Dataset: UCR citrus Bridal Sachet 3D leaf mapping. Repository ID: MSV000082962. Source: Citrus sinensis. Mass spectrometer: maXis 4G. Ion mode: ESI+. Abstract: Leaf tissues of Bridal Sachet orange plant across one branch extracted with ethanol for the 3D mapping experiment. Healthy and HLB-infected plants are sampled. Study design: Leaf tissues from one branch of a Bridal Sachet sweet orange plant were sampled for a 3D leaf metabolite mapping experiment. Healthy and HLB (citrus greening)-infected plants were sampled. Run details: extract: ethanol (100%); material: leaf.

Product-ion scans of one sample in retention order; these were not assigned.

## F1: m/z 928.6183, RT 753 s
| n | Product m/z | INTENSITY |
| --- | --- | --- |
| 1 | 89.055 | 18 |
| 2 | 133.085 | 13 |
| 3 | 233.189 | 16 |
| 4 | 233.229 | 6 |
| 5 | 277.216 | 15 |
| 6 | 346.794 | 6 |
| 7 | 361.022 | 7 |
| 8 | 382.014 | 6 |
| 9 | 494.777 | 8 |
| 10 | 625.405 | 9 |
| 11 | 669.417 | 9 |
| 12 | 757.473 | 46 |
| 13 | 758.466 | 32 |
| 14 | 928.617 | 100 |

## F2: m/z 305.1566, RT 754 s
| n | Product m/z | INTENSITY |
| --- | --- | --- |
| 1 | 151.158 | 3 |
| 2 | 180.993 | 3 |
| 3 | 263.141 | 3 |
| 4 | 303.137 | 8 |
| 5 | 303.170 | 3 |
| 6 | 305.158 | 100 |

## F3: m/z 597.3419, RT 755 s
| n | Product m/z | INTENSITY |
| --- | --- | --- |
| 1 | 89.058 | 4 |
| 2 | 150.064 | 4 |
| 3 | 185.043 | 3 |
| 4 | 209.119 | 4 |
| 5 | 288.208 | 4 |
| 6 | 299.063 | 12 |
| 7 | 317.711 | 4 |
| 8 | 355.053 | 4 |
| 9 | 503.112 | 4 |
| 10 | 504.107 | 5 |
| 11 | 594.280 | 5 |
| 12 | 595.247 | 4 |
| 13 | 595.348 | 33 |
| 14 | 597.344 | 100 |

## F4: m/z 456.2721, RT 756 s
| n | Product m/z | INTENSITY |
| --- | --- | --- |
| 1 | 89.058 | 11 |
| 2 | 253.144 | 8 |
| 3 | 260.172 | 10 |
| 4 | 285.817 | 7 |
| 5 | 310.316 | 7 |
| 6 | 389.224 | 9 |
| 7 | 393.203 | 12 |
| 8 | 435.217 | 10 |
| 9 | 444.697 | 9 |
| 10 | 453.343 | 7 |
| 11 | 454.309 | 8 |
| 12 | 454.346 | 8 |
| 13 | 454.760 | 9 |
| 14 | 456.272 | 100 |

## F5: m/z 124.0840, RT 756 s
| n | Product m/z | INTENSITY |
| --- | --- | --- |
| 1 | 123.090 | 17 |
| 2 | 123.973 | 5 |
| 3 | 124.061 | 14 |
| 4 | 124.083 | 100 |
| 5 | 124.104 | 11 |

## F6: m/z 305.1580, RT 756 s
| n | Product m/z | INTENSITY |
| --- | --- | --- |
| 1 | 91.044 | 6 |
| 2 | 120.956 | 3 |
| 3 | 145.124 | 4 |
| 4 | 205.046 | 5 |
| 5 | 263.115 | 5 |
| 6 | 303.142 | 5 |
| 7 | 305.160 | 100 |

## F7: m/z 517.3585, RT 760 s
| n | Product m/z | INTENSITY |
| --- | --- | --- |
| 1 | 89.054 | 42 |
| 2 | 121.063 | 29 |
| 3 | 133.085 | 55 |
| 4 | 165.090 | 36 |
| 5 | 177.111 | 48 |
| 6 | 210.120 | 24 |
| 7 | 221.142 | 27 |
| 8 | 252.171 | 22 |
| 9 | 259.202 | 22 |
| 10 | 277.218 | 51 |
| 11 | 403.235 | 59 |
| 12 | 452.785 | 34 |
| 13 | 515.364 | 100 |
| 14 | 517.357 | 27 |

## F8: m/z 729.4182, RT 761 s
| n | Product m/z | INTENSITY |
| --- | --- | --- |
| 1 | 149.097 | 3 |
| 2 | 233.183 | 4 |
| 3 | 273.188 | 4 |
| 4 | 302.827 | 3 |
| 5 | 327.203 | 5 |
| 6 | 328.323 | 4 |
| 7 | 409.297 | 3 |
| 8 | 545.838 | 3 |
| 9 | 669.418 | 11 |
| 10 | 670.417 | 3 |
| 11 | 683.061 | 3 |
| 12 | 725.146 | 4 |
| 13 | 727.415 | 8 |
| 14 | 729.424 | 100 |

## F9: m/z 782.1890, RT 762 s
| n | Product m/z | INTENSITY |
| --- | --- | --- |
| 1 | 223.063 | 31 |
| 2 | 225.044 | 35 |
| 3 | 285.013 | 23 |
| 4 | 287.009 | 20 |
| 5 | 299.063 | 36 |
| 6 | 300.065 | 28 |
| 7 | 301.062 | 37 |
| 8 | 355.072 | 37 |
| 9 | 356.072 | 22 |
| 10 | 357.073 | 41 |
| 11 | 371.102 | 30 |
| 12 | 372.102 | 34 |
| 13 | 373.102 | 53 |
| 14 | 782.188 | 100 |

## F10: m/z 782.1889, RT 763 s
| n | Product m/z | INTENSITY |
| --- | --- | --- |
| 1 | 223.064 | 19 |
| 2 | 225.044 | 18 |
| 3 | 299.063 | 36 |
| 4 | 300.062 | 21 |
| 5 | 301.059 | 26 |
| 6 | 355.070 | 22 |
| 7 | 356.069 | 21 |
| 8 | 357.071 | 30 |
| 9 | 359.028 | 17 |
| 10 | 371.102 | 32 |
| 11 | 372.103 | 21 |
| 12 | 373.102 | 38 |
| 13 | 447.118 | 21 |
| 14 | 782.188 | 100 |

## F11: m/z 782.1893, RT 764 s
| n | Product m/z | INTENSITY |
| --- | --- | --- |
| 1 | 223.065 | 20 |
| 2 | 224.065 | 17 |
| 3 | 225.046 | 19 |
| 4 | 285.014 | 21 |
| 5 | 287.007 | 17 |
| 6 | 299.066 | 53 |
| 7 | 301.054 | 25 |
| 8 | 355.072 | 17 |
| 9 | 356.072 | 30 |
| 10 | 357.068 | 25 |
| 11 | 371.100 | 34 |
| 12 | 372.104 | 27 |
| 13 | 373.097 | 43 |
| 14 | 782.188 | 100 |

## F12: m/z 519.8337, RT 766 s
| n | Product m/z | INTENSITY |
| --- | --- | --- |
| 1 | 89.054 | 42 |
| 2 | 113.128 | 44 |
| 3 | 133.084 | 100 |
| 4 | 175.094 | 47 |
| 5 | 177.114 | 68 |
| 6 | 190.898 | 57 |
| 7 | 221.142 | 39 |
| 8 | 253.146 | 37 |
| 9 | 254.143 | 50 |
| 10 | 277.215 | 60 |
| 11 | 453.278 | 37 |
| 12 | 503.306 | 60 |
| 13 | 508.838 | 86 |
| 14 | 517.352 | 66 |

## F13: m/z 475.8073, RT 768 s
| n | Product m/z | INTENSITY |
| --- | --- | --- |
| 1 | 89.055 | 55 |
| 2 | 113.129 | 52 |
| 3 | 121.060 | 68 |
| 4 | 133.083 | 100 |
| 5 | 144.077 | 50 |
| 6 | 177.114 | 81 |
| 7 | 209.114 | 62 |
| 8 | 277.218 | 65 |
| 9 | 408.746 | 41 |
| 10 | 411.234 | 71 |
| 11 | 451.233 | 55 |
| 12 | 459.280 | 97 |
| 13 | 467.287 | 57 |
| 14 | 467.799 | 45 |

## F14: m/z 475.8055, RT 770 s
| n | Product m/z | INTENSITY |
| --- | --- | --- |
| 1 | 89.055 | 77 |
| 2 | 121.064 | 63 |
| 3 | 133.083 | 65 |
| 4 | 165.088 | 29 |
| 5 | 254.145 | 47 |
| 6 | 277.219 | 50 |
| 7 | 326.205 | 33 |
| 8 | 361.208 | 40 |
| 9 | 411.231 | 78 |
| 10 | 459.279 | 100 |
| 11 | 464.813 | 35 |
| 12 | 465.316 | 30 |
| 13 | 467.294 | 33 |
| 14 | 473.338 | 41 |

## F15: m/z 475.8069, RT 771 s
| n | Product m/z | INTENSITY |
| --- | --- | --- |
| 1 | 121.064 | 64 |
| 2 | 133.082 | 78 |
| 3 | 155.097 | 65 |
| 4 | 221.136 | 72 |
| 5 | 232.123 | 51 |
| 6 | 233.188 | 100 |
| 7 | 243.151 | 47 |
| 8 | 254.147 | 69 |
| 9 | 408.750 | 53 |
| 10 | 411.234 | 61 |
| 11 | 459.276 | 74 |
| 12 | 467.295 | 55 |
| 13 | 468.304 | 67 |
| 14 | 473.336 | 56 |

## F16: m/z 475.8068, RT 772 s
| n | Product m/z | INTENSITY |
| --- | --- | --- |
| 1 | 89.055 | 88 |
| 2 | 133.084 | 100 |
| 3 | 144.078 | 35 |
| 4 | 166.088 | 47 |
| 5 | 177.109 | 43 |
| 6 | 277.227 | 42 |
| 7 | 304.190 | 38 |
| 8 | 409.741 | 30 |
| 9 | 411.227 | 90 |
| 10 | 411.736 | 64 |
| 11 | 459.284 | 83 |
| 12 | 467.292 | 46 |
| 13 | 467.806 | 31 |
| 14 | 475.804 | 34 |

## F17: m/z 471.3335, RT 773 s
| n | Product m/z | INTENSITY |
| --- | --- | --- |
| 1 | 87.038 | 19 |
| 2 | 89.055 | 33 |
| 3 | 117.074 | 18 |
| 4 | 121.061 | 41 |
| 5 | 133.088 | 20 |
| 6 | 177.063 | 19 |
| 7 | 209.119 | 30 |
| 8 | 221.130 | 19 |
| 9 | 233.191 | 34 |
| 10 | 277.219 | 26 |
| 11 | 359.200 | 86 |
| 12 | 408.747 | 44 |
| 13 | 464.817 | 43 |
| 14 | 471.337 | 100 |

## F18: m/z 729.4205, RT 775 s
| n | Product m/z | INTENSITY |
| --- | --- | --- |
| 1 | 150.089 | 3 |
| 2 | 235.241 | 3 |
| 3 | 522.259 | 3 |
| 4 | 553.379 | 2 |
| 5 | 605.485 | 4 |
| 6 | 610.861 | 3 |
| 7 | 669.411 | 8 |
| 8 | 670.429 | 3 |
| 9 | 677.442 | 3 |
| 10 | 726.165 | 6 |
| 11 | 726.468 | 5 |
| 12 | 727.278 | 3 |
| 13 | 727.448 | 19 |
| 14 | 729.424 | 100 |

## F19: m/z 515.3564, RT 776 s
| n | Product m/z | INTENSITY |
| --- | --- | --- |
| 1 | 121.062 | 16 |
| 2 | 133.084 | 73 |
| 3 | 191.105 | 14 |
| 4 | 209.111 | 26 |
| 5 | 221.140 | 26 |
| 6 | 233.190 | 46 |
| 7 | 234.161 | 14 |
| 8 | 321.246 | 14 |
| 9 | 403.234 | 30 |
| 10 | 452.779 | 23 |
| 11 | 508.836 | 18 |
| 12 | 509.852 | 15 |
| 13 | 511.316 | 26 |
| 14 | 515.362 | 100 |

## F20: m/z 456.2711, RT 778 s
| n | Product m/z | INTENSITY |
| --- | --- | --- |
| 1 | 89.051 | 18 |
| 2 | 113.132 | 6 |
| 3 | 166.089 | 11 |
| 4 | 188.100 | 15 |
| 5 | 190.904 | 10 |
| 6 | 233.186 | 9 |
| 7 | 260.181 | 8 |
| 8 | 271.155 | 7 |
| 9 | 278.221 | 8 |
| 10 | 326.207 | 6 |
| 11 | 389.210 | 9 |
| 12 | 445.283 | 8 |
| 13 | 453.791 | 8 |
| 14 | 456.270 | 100 |

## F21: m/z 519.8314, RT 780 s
| n | Product m/z | INTENSITY |
| --- | --- | --- |
| 1 | 89.054 | 55 |
| 2 | 133.084 | 60 |
| 3 | 177.109 | 100 |
| 4 | 190.899 | 80 |
| 5 | 232.126 | 88 |
| 6 | 271.150 | 36 |
| 7 | 452.784 | 45 |
| 8 | 503.316 | 83 |
| 9 | 508.835 | 58 |
| 10 | 511.323 | 55 |
| 11 | 516.807 | 37 |
| 12 | 517.363 | 97 |
| 13 | 517.860 | 37 |
| 14 | 519.832 | 66 |

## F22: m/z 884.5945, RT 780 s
| n | Product m/z | INTENSITY |
| --- | --- | --- |
| 1 | 89.055 | 8 |
| 2 | 121.062 | 4 |
| 3 | 133.084 | 18 |
| 4 | 165.086 | 4 |
| 5 | 233.191 | 18 |
| 6 | 277.214 | 9 |
| 7 | 278.225 | 4 |
| 8 | 463.253 | 6 |
| 9 | 713.445 | 60 |
| 10 | 714.450 | 23 |
| 11 | 742.468 | 4 |
| 12 | 755.435 | 4 |
| 13 | 867.574 | 14 |
| 14 | 884.597 | 100 |

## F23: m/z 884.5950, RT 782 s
| n | Product m/z | INTENSITY |
| --- | --- | --- |
| 1 | 89.057 | 18 |
| 2 | 133.083 | 15 |
| 3 | 147.078 | 4 |
| 4 | 233.191 | 9 |
| 5 | 234.188 | 6 |
| 6 | 257.134 | 4 |
| 7 | 277.217 | 13 |
| 8 | 713.446 | 37 |
| 9 | 714.450 | 16 |
| 10 | 715.445 | 4 |
| 11 | 757.469 | 4 |
| 12 | 867.589 | 8 |
| 13 | 869.564 | 4 |
| 14 | 884.596 | 100 |

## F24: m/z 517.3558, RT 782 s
| n | Product m/z | INTENSITY |
| --- | --- | --- |
| 1 | 87.040 | 48 |
| 2 | 89.056 | 77 |
| 3 | 121.059 | 41 |
| 4 | 133.085 | 83 |
| 5 | 177.114 | 60 |
| 6 | 221.138 | 51 |
| 7 | 233.190 | 62 |
| 8 | 277.217 | 36 |
| 9 | 403.234 | 100 |
| 10 | 453.280 | 48 |
| 11 | 455.251 | 32 |
| 12 | 508.847 | 53 |
| 13 | 509.339 | 55 |
| 14 | 515.357 | 71 |

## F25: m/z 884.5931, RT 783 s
| n | Product m/z | INTENSITY |
| --- | --- | --- |
| 1 | 87.040 | 8 |
| 2 | 89.056 | 21 |
| 3 | 133.084 | 8 |
| 4 | 177.111 | 7 |
| 5 | 233.191 | 14 |
| 6 | 234.192 | 13 |
| 7 | 277.216 | 18 |
| 8 | 713.445 | 42 |
| 9 | 714.447 | 24 |
| 10 | 715.432 | 5 |
| 11 | 757.464 | 5 |
| 12 | 867.562 | 16 |
| 13 | 868.566 | 9 |
| 14 | 884.599 | 100 |

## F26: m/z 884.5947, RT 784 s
| n | Product m/z | INTENSITY |
| --- | --- | --- |
| 1 | 89.056 | 9 |
| 2 | 133.086 | 8 |
| 3 | 157.124 | 4 |
| 4 | 165.088 | 6 |
| 5 | 177.119 | 11 |
| 6 | 233.185 | 26 |
| 7 | 269.246 | 6 |
| 8 | 277.217 | 10 |
| 9 | 713.445 | 52 |
| 10 | 714.448 | 23 |
| 11 | 715.446 | 13 |
| 12 | 867.558 | 13 |
| 13 | 882.628 | 6 |
| 14 | 884.593 | 100 |

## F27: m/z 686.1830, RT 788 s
| n | Product m/z | INTENSITY |
| --- | --- | --- |
| 1 | 223.063 | 52 |
| 2 | 225.042 | 78 |
| 3 | 226.041 | 18 |
| 4 | 285.011 | 21 |
| 5 | 297.082 | 36 |
| 6 | 298.083 | 15 |
| 7 | 299.062 | 100 |
| 8 | 300.062 | 22 |
| 9 | 355.070 | 61 |
| 10 | 356.070 | 16 |
| 11 | 371.102 | 60 |
| 12 | 372.103 | 25 |
| 13 | 373.100 | 17 |
| 14 | 429.092 | 22 |

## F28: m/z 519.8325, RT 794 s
| n | Product m/z | INTENSITY |
| --- | --- | --- |
| 1 | 89.055 | 57 |
| 2 | 133.083 | 100 |
| 3 | 177.110 | 35 |
| 4 | 190.905 | 40 |
| 5 | 221.141 | 33 |
| 6 | 233.186 | 29 |
| 7 | 452.762 | 28 |
| 8 | 455.256 | 45 |
| 9 | 455.753 | 27 |
| 10 | 503.304 | 27 |
| 11 | 504.298 | 26 |
| 12 | 508.843 | 24 |
| 13 | 517.365 | 37 |
| 14 | 519.834 | 35 |

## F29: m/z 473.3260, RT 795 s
| n | Product m/z | INTENSITY |
| --- | --- | --- |
| 1 | 89.056 | 72 |
| 2 | 133.086 | 88 |
| 3 | 144.072 | 31 |
| 4 | 166.090 | 34 |
| 5 | 177.108 | 38 |
| 6 | 188.100 | 52 |
| 7 | 221.137 | 31 |
| 8 | 233.193 | 94 |
| 9 | 277.213 | 100 |
| 10 | 301.718 | 30 |
| 11 | 359.202 | 94 |
| 12 | 415.251 | 40 |
| 13 | 459.284 | 34 |
| 14 | 471.326 | 48 |

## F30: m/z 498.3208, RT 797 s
| n | Product m/z | INTENSITY |
| --- | --- | --- |
| 1 | 89.055 | 3 |
| 2 | 113.127 | 5 |
| 3 | 133.082 | 11 |
| 4 | 430.770 | 5 |
| 5 | 433.236 | 6 |
| 6 | 494.313 | 4 |
| 7 | 495.320 | 100 |
| 8 | 496.320 | 26 |

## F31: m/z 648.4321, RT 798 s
| n | Product m/z | INTENSITY |
| --- | --- | --- |
| 1 | 89.055 | 26 |
| 2 | 133.083 | 49 |
| 3 | 165.092 | 12 |
| 4 | 177.112 | 22 |
| 5 | 185.046 | 11 |
| 6 | 233.191 | 16 |
| 7 | 234.195 | 14 |
| 8 | 277.222 | 39 |
| 9 | 278.229 | 22 |
| 10 | 281.299 | 10 |
| 11 | 631.394 | 13 |
| 12 | 643.391 | 11 |
| 13 | 645.375 | 22 |
| 14 | 648.438 | 100 |

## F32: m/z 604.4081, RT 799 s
| n | Product m/z | INTENSITY |
| --- | --- | --- |
| 1 | 87.042 | 11 |
| 2 | 89.054 | 10 |
| 3 | 121.061 | 12 |
| 4 | 165.093 | 12 |
| 5 | 177.112 | 20 |
| 6 | 233.189 | 20 |
| 7 | 277.219 | 28 |
| 8 | 278.220 | 15 |
| 9 | 319.878 | 9 |
| 10 | 321.237 | 16 |
| 11 | 365.272 | 18 |
| 12 | 491.296 | 16 |
| 13 | 601.348 | 15 |
| 14 | 604.406 | 100 |

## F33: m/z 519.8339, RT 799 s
| n | Product m/z | INTENSITY |
| --- | --- | --- |
| 1 | 89.057 | 87 |
| 2 | 133.085 | 100 |
| 3 | 144.071 | 42 |
| 4 | 177.111 | 37 |
| 5 | 178.117 | 44 |
| 6 | 190.899 | 43 |
| 7 | 219.176 | 48 |
| 8 | 254.146 | 39 |
| 9 | 260.202 | 32 |
| 10 | 455.259 | 37 |
| 11 | 501.347 | 37 |
| 12 | 511.812 | 49 |
| 13 | 517.371 | 55 |
| 14 | 519.830 | 58 |

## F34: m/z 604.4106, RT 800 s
| n | Product m/z | INTENSITY |
| --- | --- | --- |
| 1 | 89.055 | 16 |
| 2 | 117.100 | 13 |
| 3 | 133.080 | 27 |
| 4 | 157.100 | 13 |
| 5 | 165.092 | 11 |
| 6 | 177.113 | 17 |
| 7 | 233.192 | 39 |
| 8 | 277.218 | 17 |
| 9 | 344.193 | 11 |
| 10 | 403.231 | 11 |
| 11 | 537.347 | 34 |
| 12 | 592.347 | 12 |
| 13 | 601.352 | 17 |
| 14 | 604.414 | 100 |

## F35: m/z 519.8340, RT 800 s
| n | Product m/z | INTENSITY |
| --- | --- | --- |
| 1 | 87.040 | 43 |
| 2 | 89.057 | 76 |
| 3 | 133.084 | 75 |
| 4 | 188.104 | 79 |
| 5 | 453.280 | 41 |
| 6 | 455.263 | 81 |
| 7 | 455.754 | 41 |
| 8 | 503.311 | 51 |
| 9 | 508.841 | 100 |
| 10 | 511.323 | 64 |
| 11 | 511.817 | 72 |
| 12 | 516.366 | 43 |
| 13 | 517.375 | 86 |
| 14 | 519.828 | 66 |

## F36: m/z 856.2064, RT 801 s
| n | Product m/z | INTENSITY |
| --- | --- | --- |
| 1 | 223.063 | 35 |
| 2 | 225.043 | 51 |
| 3 | 285.009 | 40 |
| 4 | 299.059 | 65 |
| 5 | 355.067 | 46 |
| 6 | 356.071 | 47 |
| 7 | 357.072 | 51 |
| 8 | 359.029 | 31 |
| 9 | 371.102 | 62 |
| 10 | 372.101 | 68 |
| 11 | 373.097 | 71 |
| 12 | 446.117 | 27 |
| 13 | 447.118 | 33 |
| 14 | 856.208 | 100 |

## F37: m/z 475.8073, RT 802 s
| n | Product m/z | INTENSITY |
| --- | --- | --- |
| 1 | 89.055 | 34 |
| 2 | 121.062 | 25 |
| 3 | 133.083 | 87 |
| 4 | 144.075 | 28 |
| 5 | 165.087 | 19 |
| 6 | 177.118 | 33 |
| 7 | 234.193 | 19 |
| 8 | 315.174 | 19 |
| 9 | 411.238 | 20 |
| 10 | 411.739 | 29 |
| 11 | 459.282 | 100 |
| 12 | 464.819 | 23 |
| 13 | 467.299 | 25 |
| 14 | 467.804 | 23 |

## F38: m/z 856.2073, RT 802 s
| n | Product m/z | INTENSITY |
| --- | --- | --- |
| 1 | 225.048 | 27 |
| 2 | 285.012 | 34 |
| 3 | 286.012 | 24 |
| 4 | 299.062 | 40 |
| 5 | 300.065 | 26 |
| 6 | 355.070 | 34 |
| 7 | 356.071 | 37 |
| 8 | 357.072 | 66 |
| 9 | 371.104 | 71 |
| 10 | 372.106 | 35 |
| 11 | 373.101 | 44 |
| 12 | 431.088 | 31 |
| 13 | 447.116 | 25 |
| 14 | 856.204 | 100 |

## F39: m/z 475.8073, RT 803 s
| n | Product m/z | INTENSITY |
| --- | --- | --- |
| 1 | 89.054 | 60 |
| 2 | 133.084 | 100 |
| 3 | 147.076 | 25 |
| 4 | 177.109 | 66 |
| 5 | 188.099 | 30 |
| 6 | 204.114 | 24 |
| 7 | 411.232 | 37 |
| 8 | 411.737 | 31 |
| 9 | 459.283 | 63 |
| 10 | 467.285 | 29 |
| 11 | 467.792 | 100 |
| 12 | 472.755 | 33 |
| 13 | 473.342 | 29 |
| 14 | 475.807 | 34 |

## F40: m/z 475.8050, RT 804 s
| n | Product m/z | INTENSITY |
| --- | --- | --- |
| 1 | 89.054 | 36 |
| 2 | 121.061 | 26 |
| 3 | 133.082 | 100 |
| 4 | 163.105 | 16 |
| 5 | 177.117 | 18 |
| 6 | 232.133 | 26 |
| 7 | 233.195 | 17 |
| 8 | 265.167 | 15 |
| 9 | 363.182 | 16 |
| 10 | 367.206 | 17 |
| 11 | 411.232 | 18 |
| 12 | 412.223 | 18 |
| 13 | 459.276 | 29 |
| 14 | 467.860 | 16 |

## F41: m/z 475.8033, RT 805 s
| n | Product m/z | INTENSITY |
| --- | --- | --- |
| 1 | 89.055 | 69 |
| 2 | 121.062 | 77 |
| 3 | 133.081 | 34 |
| 4 | 165.083 | 31 |
| 5 | 177.113 | 32 |
| 6 | 221.136 | 35 |
| 7 | 233.196 | 27 |
| 8 | 282.179 | 35 |
| 9 | 327.211 | 38 |
| 10 | 411.231 | 40 |
| 11 | 411.730 | 38 |
| 12 | 459.279 | 100 |
| 13 | 467.288 | 57 |
| 14 | 467.801 | 34 |

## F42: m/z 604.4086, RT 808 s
| n | Product m/z | INTENSITY |
| --- | --- | --- |
| 1 | 89.055 | 86 |
| 2 | 133.082 | 68 |
| 3 | 148.084 | 45 |
| 4 | 163.110 | 55 |
| 5 | 165.088 | 69 |
| 6 | 177.110 | 55 |
| 7 | 200.982 | 41 |
| 8 | 233.191 | 94 |
| 9 | 307.242 | 47 |
| 10 | 352.236 | 42 |
| 11 | 491.298 | 50 |
| 12 | 537.338 | 100 |
| 13 | 559.381 | 50 |
| 14 | 560.413 | 42 |

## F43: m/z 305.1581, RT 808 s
| n | Product m/z | INTENSITY |
| --- | --- | --- |
| 1 | 82.941 | 2 |
| 2 | 113.056 | 2 |
| 3 | 132.992 | 2 |
| 4 | 138.904 | 2 |
| 5 | 220.070 | 2 |
| 6 | 223.060 | 1 |
| 7 | 236.988 | 1 |
| 8 | 246.107 | 2 |
| 9 | 303.139 | 12 |
| 10 | 305.159 | 100 |

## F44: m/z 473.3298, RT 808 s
| n | Product m/z | INTENSITY |
| --- | --- | --- |
| 1 | 89.054 | 33 |
| 2 | 121.064 | 26 |
| 3 | 133.082 | 100 |
| 4 | 177.111 | 38 |
| 5 | 232.122 | 21 |
| 6 | 233.188 | 59 |
| 7 | 243.158 | 22 |
| 8 | 277.220 | 66 |
| 9 | 321.246 | 26 |
| 10 | 359.207 | 53 |
| 11 | 408.758 | 20 |
| 12 | 459.276 | 30 |
| 13 | 464.815 | 19 |
| 14 | 471.335 | 60 |

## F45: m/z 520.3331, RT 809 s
| n | Product m/z | INTENSITY |
| --- | --- | --- |
| 1 | 113.130 | 26 |
| 2 | 133.083 | 56 |
| 3 | 177.109 | 25 |
| 4 | 190.899 | 52 |
| 5 | 452.784 | 27 |
| 6 | 455.259 | 36 |
| 7 | 503.309 | 21 |
| 8 | 511.313 | 32 |
| 9 | 511.820 | 36 |
| 10 | 517.357 | 30 |
| 11 | 517.383 | 31 |
| 12 | 517.849 | 29 |
| 13 | 518.364 | 26 |
| 14 | 520.339 | 100 |

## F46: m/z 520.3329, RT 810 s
| n | Product m/z | INTENSITY |
| --- | --- | --- |
| 1 | 89.055 | 60 |
| 2 | 133.083 | 100 |
| 3 | 177.111 | 56 |
| 4 | 177.128 | 39 |
| 5 | 190.900 | 47 |
| 6 | 277.218 | 82 |
| 7 | 298.169 | 59 |
| 8 | 450.299 | 54 |
| 9 | 453.280 | 60 |
| 10 | 503.303 | 60 |
| 11 | 508.847 | 51 |
| 12 | 511.323 | 88 |
| 13 | 518.366 | 44 |
| 14 | 520.338 | 92 |

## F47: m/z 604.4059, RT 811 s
| n | Product m/z | INTENSITY |
| --- | --- | --- |
| 1 | 89.054 | 18 |
| 2 | 121.062 | 9 |
| 3 | 133.086 | 10 |
| 4 | 147.075 | 10 |
| 5 | 177.110 | 25 |
| 6 | 196.866 | 8 |
| 7 | 209.116 | 14 |
| 8 | 233.187 | 19 |
| 9 | 277.216 | 14 |
| 10 | 522.305 | 10 |
| 11 | 537.350 | 8 |
| 12 | 544.833 | 9 |
| 13 | 602.872 | 8 |
| 14 | 604.405 | 100 |

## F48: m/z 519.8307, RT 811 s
| n | Product m/z | INTENSITY |
| --- | --- | --- |
| 1 | 133.082 | 95 |
| 2 | 147.078 | 32 |
| 3 | 177.114 | 34 |
| 4 | 193.084 | 25 |
| 5 | 227.130 | 36 |
| 6 | 293.072 | 31 |
| 7 | 455.759 | 48 |
| 8 | 503.307 | 71 |
| 9 | 504.301 | 39 |
| 10 | 508.846 | 59 |
| 11 | 511.308 | 30 |
| 12 | 511.774 | 27 |
| 13 | 517.358 | 100 |
| 14 | 519.826 | 36 |

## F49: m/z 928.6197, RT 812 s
| n | Product m/z | INTENSITY |
| --- | --- | --- |
| 1 | 89.055 | 13 |
| 2 | 133.083 | 13 |
| 3 | 147.078 | 9 |
| 4 | 150.068 | 10 |
| 5 | 175.113 | 8 |
| 6 | 233.187 | 14 |
| 7 | 447.292 | 9 |
| 8 | 679.432 | 7 |
| 9 | 757.468 | 90 |
| 10 | 758.474 | 64 |
| 11 | 759.466 | 11 |
| 12 | 760.496 | 10 |
| 13 | 801.485 | 10 |
| 14 | 928.620 | 100 |

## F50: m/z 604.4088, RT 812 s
| n | Product m/z | INTENSITY |
| --- | --- | --- |
| 1 | 87.037 | 13 |
| 2 | 163.108 | 16 |
| 3 | 177.115 | 34 |
| 4 | 209.119 | 15 |
| 5 | 210.993 | 13 |
| 6 | 233.191 | 33 |
| 7 | 243.153 | 12 |
| 8 | 277.216 | 26 |
| 9 | 343.225 | 16 |
| 10 | 493.793 | 14 |
| 11 | 537.349 | 25 |
| 12 | 601.346 | 19 |
| 13 | 601.857 | 13 |
| 14 | 604.408 | 100 |

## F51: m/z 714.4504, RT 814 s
| n | Product m/z | INTENSITY |
| --- | --- | --- |
| 1 | 171.060 | 2 |
| 2 | 199.093 | 3 |
| 3 | 215.092 | 1 |
| 4 | 287.147 | 2 |
| 5 | 303.141 | 2 |
| 6 | 375.205 | 3 |
| 7 | 463.252 | 2 |
| 8 | 479.243 | 2 |
| 9 | 641.353 | 2 |
| 10 | 710.499 | 2 |
| 11 | 711.493 | 4 |
| 12 | 714.450 | 100 |

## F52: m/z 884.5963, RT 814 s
| n | Product m/z | INTENSITY |
| --- | --- | --- |
| 1 | 89.055 | 20 |
| 2 | 147.080 | 5 |
| 3 | 165.090 | 7 |
| 4 | 177.111 | 7 |
| 5 | 233.191 | 15 |
| 6 | 234.191 | 7 |
| 7 | 277.213 | 8 |
| 8 | 567.303 | 8 |
| 9 | 713.445 | 65 |
| 10 | 714.454 | 18 |
| 11 | 757.474 | 6 |
| 12 | 867.581 | 5 |
| 13 | 868.571 | 8 |
| 14 | 884.594 | 100 |

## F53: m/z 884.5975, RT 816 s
| n | Product m/z | INTENSITY |
| --- | --- | --- |
| 1 | 89.056 | 13 |
| 2 | 145.067 | 3 |
| 3 | 233.190 | 19 |
| 4 | 277.157 | 3 |
| 5 | 277.217 | 13 |
| 6 | 463.250 | 4 |
| 7 | 669.403 | 3 |
| 8 | 713.447 | 48 |
| 9 | 714.452 | 17 |
| 10 | 715.424 | 3 |
| 11 | 757.473 | 6 |
| 12 | 758.484 | 3 |
| 13 | 867.567 | 6 |
| 14 | 884.597 | 100 |

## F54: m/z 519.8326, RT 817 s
| n | Product m/z | INTENSITY |
| --- | --- | --- |
| 1 | 89.059 | 49 |
| 2 | 133.082 | 100 |
| 3 | 177.108 | 35 |
| 4 | 221.134 | 30 |
| 5 | 233.192 | 62 |
| 6 | 277.219 | 40 |
| 7 | 301.725 | 29 |
| 8 | 452.768 | 31 |
| 9 | 456.267 | 29 |
| 10 | 503.304 | 48 |
| 11 | 508.841 | 31 |
| 12 | 511.820 | 37 |
| 13 | 517.364 | 57 |
| 14 | 519.839 | 54 |

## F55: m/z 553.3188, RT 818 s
| n | Product m/z | INTENSITY |
| --- | --- | --- |
| 1 | 133.084 | 4 |
| 2 | 157.116 | 5 |
| 3 | 158.962 | 3 |
| 4 | 277.076 | 3 |
| 5 | 292.842 | 4 |
| 6 | 298.343 | 5 |
| 7 | 330.185 | 3 |
| 8 | 482.270 | 3 |
| 9 | 493.313 | 7 |
| 10 | 522.307 | 6 |
| 11 | 522.800 | 4 |
| 12 | 550.632 | 12 |
| 13 | 551.320 | 51 |
| 14 | 553.318 | 100 |

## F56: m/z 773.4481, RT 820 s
| n | Product m/z | INTENSITY |
| --- | --- | --- |
| 1 | 85.101 | 5 |
| 2 | 233.192 | 11 |
| 3 | 277.221 | 7 |
| 4 | 283.264 | 74 |
| 5 | 284.266 | 21 |
| 6 | 285.270 | 6 |
| 7 | 713.442 | 21 |
| 8 | 714.452 | 8 |
| 9 | 769.676 | 6 |
| 10 | 770.619 | 67 |
| 11 | 771.401 | 6 |
| 12 | 771.450 | 20 |
| 13 | 771.617 | 43 |
| 14 | 773.457 | 100 |

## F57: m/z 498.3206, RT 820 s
| n | Product m/z | INTENSITY |
| --- | --- | --- |
| 1 | 89.057 | 7 |
| 2 | 177.109 | 3 |
| 3 | 232.126 | 4 |
| 4 | 431.274 | 4 |
| 5 | 433.247 | 4 |
| 6 | 451.229 | 5 |
| 7 | 494.325 | 9 |
| 8 | 495.249 | 5 |
| 9 | 495.323 | 100 |
| 10 | 496.327 | 30 |

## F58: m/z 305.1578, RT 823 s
| n | Product m/z | INTENSITY |
| --- | --- | --- |
| 1 | 178.989 | 4 |
| 2 | 259.050 | 2 |
| 3 | 260.953 | 3 |
| 4 | 303.145 | 5 |
| 5 | 305.157 | 100 |

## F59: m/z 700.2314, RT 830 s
| n | Product m/z | INTENSITY |
| --- | --- | --- |
| 1 | 223.063 | 40 |
| 2 | 225.039 | 66 |
| 3 | 281.049 | 24 |
| 4 | 285.012 | 31 |
| 5 | 299.059 | 51 |
| 6 | 301.057 | 22 |
| 7 | 355.066 | 26 |
| 8 | 371.101 | 100 |
| 9 | 372.098 | 31 |
| 10 | 373.099 | 26 |
| 11 | 445.122 | 67 |
| 12 | 446.124 | 18 |
| 13 | 697.411 | 47 |
| 14 | 698.421 | 42 |

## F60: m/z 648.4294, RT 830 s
| n | Product m/z | INTENSITY |
| --- | --- | --- |
| 1 | 157.112 | 11 |
| 2 | 165.085 | 17 |
| 3 | 177.118 | 17 |
| 4 | 233.189 | 29 |
| 5 | 259.210 | 12 |
| 6 | 273.191 | 11 |
| 7 | 438.284 | 15 |
| 8 | 581.295 | 9 |
| 9 | 581.364 | 42 |
| 10 | 582.362 | 23 |
| 11 | 635.400 | 13 |
| 12 | 640.191 | 10 |
| 13 | 645.497 | 10 |
| 14 | 648.431 | 100 |
